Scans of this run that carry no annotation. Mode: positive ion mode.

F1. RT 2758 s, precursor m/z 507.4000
489.5016 ... 100
471.5212 ... 12
447.4625 ... 9
448.4281 ... 8
451.4037 ... 7
461.5566 ... 6
490.4531 ... 5
351.4274 ... 4
449.4288 ... 4
225.1550 ... 4

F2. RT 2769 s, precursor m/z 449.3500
290.1587 ... 100
291.1482 ... 98
431.4196 ... 90
141.0804 ... 75
142.0886 ... 63
289.2284 ... 41
309.1791 ... 26
85.0629 ... 23
99.0972 ... 23
308.2470 ... 21
391.4551 ... 19
143.0584 ... 16
100.1356 ... 13
413.4640 ... 8
123.0860 ... 7
151.0642 ... 6
407.4375 ... 6
432.2791 ... 6

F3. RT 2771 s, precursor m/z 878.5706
860.7493 ... 100
791.6796 ... 75
861.8193 ... 58
287.0676 ... 32
679.5386 ... 31
790.9727 ... 28
820.2058 ... 27
792.7256 ... 26
818.6580 ... 25
843.6055 ... 25
309.3866 ... 24
665.8160 ... 19
808.6630 ... 19
802.7272 ... 17
815.8677 ... 15
824.9357 ... 14
755.5452 ... 13
847.6287 ... 13

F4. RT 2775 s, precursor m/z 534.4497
516.5341 ... 100
517.4766 ... 19
479.3280 ... 14
476.5573 ... 11
474.4458 ... 11
498.5908 ... 8
488.5135 ... 8
447.4628 ... 7
515.6085 ... 6
499.4243 ... 5
504.5580 ... 5
502.4859 ... 5
460.3394 ... 4
308.3519 ... 4
268.2923 ... 3
478.3387 ... 3
475.3559 ... 3

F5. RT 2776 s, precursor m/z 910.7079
283.0178 ... 100
285.0223 ... 53
284.0213 ... 41
650.5072 ... 15
286.0259 ... 10
628.5236 ... 9
649.5068 ... 8
255.2308 ... 8
283.2622 ... 8
184.0732 ... 7
227.1990 ... 7
648.5063 ... 6
340.2932 ... 6
339.2872 ... 4
265.0065 ... 4
203.0535 ... 4
135.1160 ... 3
95.0849 ... 3

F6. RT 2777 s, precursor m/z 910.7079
650.6237 ... 100
648.6099 ... 63
649.5884 ... 42
283.1141 ... 21
651.6864 ... 14
628.6404 ... 13
284.1365 ... 12
875.7767 ... 11
626.6266 ... 11
285.0679 ... 11
893.7161 ... 9
892.7480 ... 9
647.8204 ... 5
369.4314 ... 5
851.9441 ... 4
864.7128 ... 4
725.6826 ... 4
286.0355 ... 3

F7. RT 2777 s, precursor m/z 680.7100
184.0728 ... 100
185.0764 ... 28
186.0772 ... 13
124.9995 ... 5

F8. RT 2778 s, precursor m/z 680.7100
341.4068 ... 100
340.4093 ... 99
184.0689 ... 57
185.0525 ... 19
186.0771 ... 9
662.7771 ... 4
663.7209 ... 4

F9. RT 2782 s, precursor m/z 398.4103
356.3875 ... 100
380.3870 ... 70
338.3766 ... 58
368.3871 ... 19
370.3307 ... 7
97.1009 ... 5
111.1165 ... 4

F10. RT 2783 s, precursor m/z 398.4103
380.3744 ... 100
356.3841 ... 45
338.3835 ... 21
381.3590 ... 19
368.3887 ... 15
299.1441 ... 15
370.3784 ... 13
357.3817 ... 4
199.0972 ... 3

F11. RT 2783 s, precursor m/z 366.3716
366.3759 ... 100
97.1010 ... 61
331.3352 ... 43
135.1165 ... 41
95.0854 ... 41
111.1167 ... 39
349.3456 ... 38
114.0911 ... 38
109.1010 ... 35
149.1321 ... 35
121.1009 ... 34
128.1066 ... 29
100.0755 ... 23
163.1477 ... 22
123.1165 ... 22
125.0958 ... 20
142.1222 ... 19
139.1113 ... 18

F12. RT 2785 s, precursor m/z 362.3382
345.2679 ... 100
344.2958 ... 62
306.2812 ... 16
112.9770 ... 13
334.3818 ... 12
99.1122 ... 11
192.2469 ... 10
222.1034 ... 8
95.1046 ... 8
123.1361 ... 7
132.0955 ... 6
318.3388 ... 6
250.2888 ... 6
320.7754 ... 6
270.2627 ... 5
207.1373 ... 5
235.2964 ... 4
317.3232 ... 4

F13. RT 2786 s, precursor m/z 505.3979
487.4802 ... 100
496.9991 ... 11
469.5152 ... 11
488.4879 ... 10
391.3180 ... 9
449.4837 ... 9
255.1934 ... 8
421.4616 ... 7
370.8530 ... 7
477.5681 ... 7
447.5488 ... 7
403.4912 ... 6
337.3632 ... 5
249.1698 ... 5
385.3106 ... 5
311.2557 ... 5
387.2807 ... 5
231.1971 ... 4

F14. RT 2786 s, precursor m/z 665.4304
647.4208 ... 100
591.3578 ... 85
541.4761 ... 62
535.2952 ... 54
497.2437 ... 42
553.3057 ... 29
540.4749 ... 21
419.3978 ... 20
479.2318 ... 16
146.9814 ... 15
149.0589 ... 13
184.0728 ... 13
533.4676 ... 11
495.2661 ... 9
609.3669 ... 7
207.1370 ... 6
433.4121 ... 5
191.1056 ... 5

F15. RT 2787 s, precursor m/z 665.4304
647.5443 ... 100
609.4265 ... 36
591.4778 ... 12
540.6062 ... 6
541.6073 ... 5

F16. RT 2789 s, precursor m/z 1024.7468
283.2624 ... 100
227.1999 ... 96
255.2310 ... 92
111.0438 ... 3

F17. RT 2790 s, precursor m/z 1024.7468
283.2577 ... 100
255.2280 ... 63
227.1884 ... 40
1007.8208 ... 17
1006.9241 ... 4

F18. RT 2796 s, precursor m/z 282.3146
265.2621 ... 100
282.3172 ... 47
247.2475 ... 43
264.2159 ... 24
212.1156 ... 9
222.2224 ... 8
198.2350 ... 7
163.1240 ... 5
240.2951 ... 4
246.2865 ... 4
236.2263 ... 3
181.1992 ... 3
170.2000 ... 3

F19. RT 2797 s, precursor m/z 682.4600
184.0726 ... 100
514.2416 ... 59
570.3056 ... 58
186.0770 ... 51
185.0769 ... 31
513.2376 ... 29
592.3655 ... 22
536.2982 ... 22
538.2778 ... 20
416.1809 ... 18
626.3700 ... 17
283.2622 ... 12
569.2985 ... 12
537.2730 ... 9
187.0809 ... 8
133.0851 ... 8
311.2971 ... 7
648.4244 ... 7

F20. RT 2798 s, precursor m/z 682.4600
626.4243 ... 100
664.4205 ... 20
625.6458 ... 18
648.5172 ... 16
665.6099 ... 14
570.4294 ... 13
624.6209 ... 8
341.4002 ... 7
342.3568 ... 5
622.5498 ... 4
592.5280 ... 4
569.4120 ... 4
623.4230 ... 3
558.5899 ... 3
608.7002 ... 3

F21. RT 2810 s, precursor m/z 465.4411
447.4111 ... 100
155.0573 ... 87
409.3584 ... 82
393.3680 ... 63
448.3556 ... 34
433.4183 ... 25
465.4350 ... 23
325.3092 ... 15
123.0456 ... 12
419.4104 ... 12
429.4079 ... 12
324.2833 ... 9
237.1678 ... 9
326.3024 ... 8
405.4255 ... 8
137.0234 ... 7
151.0857 ... 7
179.0478 ... 7

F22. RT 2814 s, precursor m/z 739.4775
680.5071 ... 100
184.0210 ... 66
556.5799 ... 9
185.0261 ... 9
679.5267 ... 8
598.3900 ... 6
721.6692 ... 5
681.4713 ... 4
503.4165 ... 3

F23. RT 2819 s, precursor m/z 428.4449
352.4096 ... 100
410.4388 ... 97
356.3944 ... 54
318.8630 ... 50
340.9549 ... 43
316.2396 ... 38
392.4200 ... 31
270.1431 ... 30
411.3725 ... 26
269.1875 ... 19
185.0583 ... 15
315.2631 ... 15
186.1053 ... 11
298.2194 ... 9
208.7907 ... 6
288.1973 ... 5
129.0194 ... 5
287.2869 ... 5

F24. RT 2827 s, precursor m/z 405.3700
293.2540 ... 100
387.3842 ... 13

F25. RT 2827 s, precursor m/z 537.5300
300.0614 ... 100
299.0608 ... 91
416.0359 ... 87
282.0507 ... 65
281.0502 ... 59
149.0445 ... 58
415.0355 ... 28
504.1068 ... 21
360.0277 ... 20
167.0551 ... 14
150.0432 ... 14
221.0836 ... 13
478.8655 ... 13
490.4974 ... 12
345.9746 ... 11
223.0625 ... 11
359.0285 ... 9
342.0161 ... 9

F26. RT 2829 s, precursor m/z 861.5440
601.5728 ... 100
843.7483 ... 62
776.6066 ... 53
676.6477 ... 46
844.7463 ... 20
523.2948 ... 18
801.6459 ... 14
345.2280 ... 13
605.3538 ... 13
802.5381 ... 13
829.6663 ... 13
299.0110 ... 12
505.2478 ... 10
803.6527 ... 9
825.6790 ... 7
774.6010 ... 7
519.5352 ... 7
740.7834 ... 6

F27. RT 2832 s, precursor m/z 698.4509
681.5128 ... 100
384.4434 ... 35
639.5322 ... 26
680.7404 ... 24
638.5571 ... 17
385.4404 ... 15
557.5882 ... 13
640.6421 ... 13
603.1476 ... 10
255.2065 ... 9
580.9309 ... 6
311.3669 ... 6
476.3515 ... 6
653.0419 ... 5
642.4866 ... 5
581.7055 ... 4
541.4941 ... 4
652.2631 ... 4

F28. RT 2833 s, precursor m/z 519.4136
501.4933 ... 100
474.4863 ... 77
463.3324 ... 29
418.3657 ... 12
483.4857 ... 11
461.3860 ... 9
502.4103 ... 9
477.3464 ... 8
500.5301 ... 6
459.3816 ... 6
446.5154 ... 6
473.4641 ... 6
419.3442 ... 5
475.3650 ... 5
503.2008 ... 5
280.9698 ... 4
456.5308 ... 4
431.4446 ... 4

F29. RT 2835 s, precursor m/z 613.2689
596.1632 ... 100
239.1998 ... 37
340.0385 ... 30
327.2986 ... 6
358.1599 ... 4
357.0973 ... 4
356.0611 ... 3

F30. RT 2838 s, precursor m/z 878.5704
612.6769 ... 100
791.5748 ... 88
860.7922 ... 73
623.6334 ... 62
846.8044 ... 55
728.6647 ... 47
861.7158 ... 46
820.5657 ... 44
818.6575 ... 26
819.6273 ... 24
843.8181 ... 24
287.0064 ... 22
802.6295 ... 18
576.8382 ... 17
255.1901 ... 15
611.6125 ... 14
857.0442 ... 13
693.6025 ... 13

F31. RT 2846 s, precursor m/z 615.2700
598.2947 ... 100
597.6225 ... 30
239.2016 ... 27
342.0753 ... 12
240.2135 ... 9
241.2495 ... 8
340.0209 ... 8
596.5400 ... 7
341.0069 ... 5

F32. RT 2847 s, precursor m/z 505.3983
487.5701 ... 100
469.4897 ... 13
488.4925 ... 8
447.5318 ... 8
497.2257 ... 7
473.4734 ... 7
391.4564 ... 7
389.3589 ... 6
365.3842 ... 5
461.6541 ... 4
449.5174 ... 4
222.8933 ... 4
431.4338 ... 4
267.1415 ... 4
109.0361 ... 3
434.1877 ... 3
362.3522 ... 3
283.0454 ... 3

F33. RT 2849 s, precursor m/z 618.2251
600.5358 ... 100
599.6219 ... 98
601.4551 ... 31
586.6304 ... 23
520.7294 ... 16
558.5755 ... 14
609.5328 ... 11
557.7656 ... 10
544.6211 ... 10
585.6696 ... 10
559.5884 ... 10
560.5928 ... 9
454.5383 ... 8
487.4954 ... 8
477.3044 ... 8
574.6252 ... 8
308.2233 ... 8
546.5840 ... 7

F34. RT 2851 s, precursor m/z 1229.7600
1211.9469 ... 100
1200.0228 ... 33
798.7214 ... 27
905.9036 ... 27
1145.0399 ... 26
607.4633 ... 22
309.1505 ... 21
1212.9744 ... 18
929.8230 ... 17
650.3894 ... 16
1140.8165 ... 16
945.5673 ... 16
625.6609 ... 15
1170.0906 ... 15
955.5609 ... 15
783.6422 ... 14
742.7588 ... 13
939.4043 ... 13

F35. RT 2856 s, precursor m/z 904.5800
887.8478 ... 100
886.7090 ... 43
287.0391 ... 26
607.5105 ... 24
638.6105 ... 23
872.7437 ... 22
551.2964 ... 19
605.8293 ... 14
845.6361 ... 14
874.6790 ... 12
649.5500 ... 11
844.9949 ... 11
309.2326 ... 11
817.4270 ... 10
754.6207 ... 10
625.4939 ... 10
635.5187 ... 10
385.3458 ... 9

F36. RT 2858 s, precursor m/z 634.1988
184.0726 ... 100
104.1067 ... 50
133.0853 ... 30
247.2048 ... 14
291.2302 ... 13
616.4697 ... 7
451.2889 ... 7
450.7883 ... 6
165.0901 ... 6
121.0644 ... 6
227.1991 ... 6
177.1118 ... 5
261.0267 ... 5
109.1004 ... 4
264.2673 ... 4
123.1161 ... 3
126.0549 ... 3

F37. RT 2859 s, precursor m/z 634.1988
617.5413 ... 100
616.5992 ... 67
615.6503 ... 27
451.3151 ... 13
574.6091 ... 11
573.5270 ... 10
575.6882 ... 8
184.1158 ... 6
546.6589 ... 6
598.6595 ... 5
576.5673 ... 5
474.8173 ... 4
578.4214 ... 4
577.4693 ... 4
532.5743 ... 4
601.6395 ... 3
515.6506 ... 3

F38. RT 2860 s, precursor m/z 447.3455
289.0918 ... 100
141.1237 ... 61
307.1858 ... 24
85.1030 ... 16
99.1049 ... 15
149.0442 ... 14
429.4857 ... 7
289.8091 ... 4

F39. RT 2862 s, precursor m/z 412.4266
394.4187 ... 100
377.4280 ... 70
395.3925 ... 64
342.4055 ... 21
366.4142 ... 19
301.2650 ... 11
123.0595 ... 6
382.4489 ... 4
319.3797 ... 3

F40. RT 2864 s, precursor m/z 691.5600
184.0727 ... 100
185.0763 ... 28
186.0771 ... 12

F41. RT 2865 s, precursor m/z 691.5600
184.0356 ... 100
184.9993 ... 33
673.6171 ... 18
186.0235 ... 13
672.6757 ... 4

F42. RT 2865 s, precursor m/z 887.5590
627.5327 ... 100
184.0727 ... 32
345.2777 ... 22
227.1993 ... 17
233.0674 ... 15
298.9927 ... 15
571.5079 ... 11
95.0851 ... 7
356.3778 ... 6
609.5371 ... 6
228.2009 ... 6
553.4927 ... 6
326.1560 ... 6
123.1177 ... 6
644.1570 ... 5
223.1423 ... 5
589.5152 ... 5
656.3219 ... 5

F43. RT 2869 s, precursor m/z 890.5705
624.5840 ... 100
858.6305 ... 52
623.6030 ... 25
872.7211 ... 11
267.1079 ... 5
831.6318 ... 3
818.7626 ... 3
854.3217 ... 3

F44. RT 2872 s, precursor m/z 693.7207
184.0728 ... 100
354.3719 ... 19
185.0764 ... 17
340.3565 ... 5
186.0771 ... 5

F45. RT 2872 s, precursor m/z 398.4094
370.4032 ... 100
380.3866 ... 58
368.3877 ... 16
109.0645 ... 8
300.3245 ... 8
97.1012 ... 7
354.3689 ... 6
127.0751 ... 6
324.3624 ... 5
99.0793 ... 4
111.1159 ... 4
298.3107 ... 4
141.8435 ... 3
109.0994 ... 3
100.0832 ... 3
269.3062 ... 3

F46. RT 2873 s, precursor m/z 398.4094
380.4087 ... 100
370.3758 ... 94
381.3527 ... 34
299.1915 ... 20
368.3355 ... 9
199.0989 ... 7
371.3852 ... 7
366.3741 ... 7
354.4186 ... 7
108.8771 ... 6
126.9309 ... 6
324.3875 ... 5
128.0498 ... 5
300.2690 ... 4
356.3701 ... 4

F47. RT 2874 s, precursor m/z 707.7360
184.0727 ... 100
186.0771 ... 24
185.0765 ... 20
187.0804 ... 6
309.2783 ... 5
124.9995 ... 4
596.3557 ... 3

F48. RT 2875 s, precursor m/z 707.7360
355.3594 ... 100
354.3813 ... 100
183.9755 ... 11
690.6431 ... 7
691.6373 ... 4
679.1735 ... 4
523.5227 ... 3

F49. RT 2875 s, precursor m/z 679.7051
184.0728 ... 100
340.3563 ... 35
185.0765 ... 17

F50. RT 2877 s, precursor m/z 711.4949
528.4736 ... 100
652.4655 ... 48
146.9813 ... 15

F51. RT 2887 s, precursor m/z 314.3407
296.3577 ... 100
297.2138 ... 5

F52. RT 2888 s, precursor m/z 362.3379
345.2939 ... 100
344.3340 ... 96
302.3173 ... 16
306.2848 ... 14
137.0574 ... 13
236.2429 ... 13
327.2678 ... 11
347.3532 ... 10
326.2936 ... 10
113.1282 ... 10
111.1259 ... 10
277.2942 ... 9
141.1333 ... 9
151.1211 ... 9
320.2952 ... 7
157.1495 ... 7
125.0098 ... 6
303.1758 ... 6

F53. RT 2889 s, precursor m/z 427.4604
269.1754 ... 100
315.2556 ... 88
409.3630 ... 68
410.4392 ... 42
185.0753 ... 39
287.1731 ... 23
297.1923 ... 20
203.0669 ... 14
129.0924 ... 11
367.4175 ... 10
369.3654 ... 9
352.4296 ... 7
217.1395 ... 7
371.3921 ... 7
283.2690 ... 6
301.3250 ... 5
309.3017 ... 5
111.1432 ... 4

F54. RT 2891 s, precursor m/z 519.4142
501.5222 ... 100
463.2587 ... 12
459.3593 ... 9
483.5030 ... 8
487.5137 ... 6
461.4847 ... 5
473.6762 ... 5
431.5243 ... 3

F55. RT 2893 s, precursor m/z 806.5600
183.9641 ... 100
184.9458 ... 27
788.5641 ... 11
665.6610 ... 9
186.0980 ... 9
621.5332 ... 5
719.4619 ... 4

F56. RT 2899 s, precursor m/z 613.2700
327.2708 ... 100
596.1130 ... 62
239.1793 ... 20
339.9689 ... 12
357.1169 ... 9
358.0911 ... 8
594.6567 ... 7
356.0618 ... 7
269.2178 ... 7
203.2070 ... 4
355.0629 ... 3

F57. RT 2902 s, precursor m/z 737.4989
597.5408 ... 100
184.0576 ... 99
679.5433 ... 92
720.6688 ... 17
596.6191 ... 15
595.6595 ... 15
678.7291 ... 13
184.8239 ... 10
555.5857 ... 9
680.6398 ... 9
721.6832 ... 7
311.3606 ... 6
375.3320 ... 6
719.9974 ... 5
598.6562 ... 4
623.5574 ... 3
282.2838 ... 3
661.9807 ... 3

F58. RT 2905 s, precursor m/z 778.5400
184.0845 ... 100
719.5669 ... 33
718.6312 ... 14
760.6653 ... 7
595.5751 ... 6
720.7145 ... 4
691.6713 ... 4
743.7864 ... 4
593.7225 ... 4

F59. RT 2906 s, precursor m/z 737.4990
184.0726 ... 100
596.4738 ... 22
185.0772 ... 10
311.2942 ... 6
737.4978 ... 5
689.6890 ... 5
623.3747 ... 4
470.9092 ... 4
195.0247 ... 4
246.2768 ... 4
217.0143 ... 4
487.8170 ... 4
603.0908 ... 4
637.8331 ... 4
194.0071 ... 4
125.1471 ... 4

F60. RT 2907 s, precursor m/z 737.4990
596.5500 ... 100
719.7343 ... 9
184.1272 ... 8
595.6783 ... 8
552.6169 ... 8
679.4658 ... 4
677.5929 ... 4
678.6534 ... 4

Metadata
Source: Homo sapiens
Mass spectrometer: LTQ Orbitrap Velos
Material: primary lung fibroblasts
Time: 36 h
Treatment: mock infection (control)
Method: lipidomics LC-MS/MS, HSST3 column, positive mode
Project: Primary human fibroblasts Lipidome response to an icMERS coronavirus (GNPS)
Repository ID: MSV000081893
